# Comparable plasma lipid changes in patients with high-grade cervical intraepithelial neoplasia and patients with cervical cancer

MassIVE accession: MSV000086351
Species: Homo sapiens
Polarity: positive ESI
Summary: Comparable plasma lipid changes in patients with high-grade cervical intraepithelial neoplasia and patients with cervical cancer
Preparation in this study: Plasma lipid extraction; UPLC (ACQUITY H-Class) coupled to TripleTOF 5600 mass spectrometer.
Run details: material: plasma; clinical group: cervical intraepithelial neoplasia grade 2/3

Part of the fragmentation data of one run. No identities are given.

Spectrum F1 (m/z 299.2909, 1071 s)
135.0017;9 | 181.0219;17 | 181.0257;11 | 241.0352;34 | 241.0418;54 | 241.0462;100 | 241.0528;26 | 255.0188;9 | 299.2865;20 | 299.2938;37

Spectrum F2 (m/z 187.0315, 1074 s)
104.9918;54 | 104.9947;46 | 105.0251;46 | 105.0280;100 | 145.0961;73 | 169.9599;28 | 187.0326;73

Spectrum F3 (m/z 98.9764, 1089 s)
54.9850;17 | 54.9891;11 | 54.9933;11 | 55.0028;5 | 58.0663;28 | 72.0424;5 | 72.0520;11 | 98.9725;45 | 98.9753;100 | 98.9796;39

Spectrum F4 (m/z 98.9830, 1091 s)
54.9852;65 | 54.9925;100 | 56.0611;32 | 56.9629;32 | 58.0633;65 | 58.0676;100

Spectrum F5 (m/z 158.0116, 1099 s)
54.9862;5 | 97.9913;10 | 98.9713;36 | 98.9741;76 | 98.9784;71 | 98.9812;41 | 158.0096;100 | 158.0149;80

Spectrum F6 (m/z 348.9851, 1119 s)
348.9879;100 | 348.9958;49 | 349.0011;56 | 349.0538;40 | 349.0591;36 | 349.0644;49 | 349.1674;27 | 349.1806;64 | 349.1911;69 | 349.2070;27

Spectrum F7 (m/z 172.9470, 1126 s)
89.0334;63 | 131.0758;100 | 131.0823;88 | 154.9323;37 | 172.9435;63

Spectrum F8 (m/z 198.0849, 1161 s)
58.0653;25 | 114.0371;50 | 156.0741;100 | 157.0234;100 | 179.9948;25 | 180.0308;25 | 180.0801;25 | 181.1035;25 | 181.1187;25 | 198.0809;100
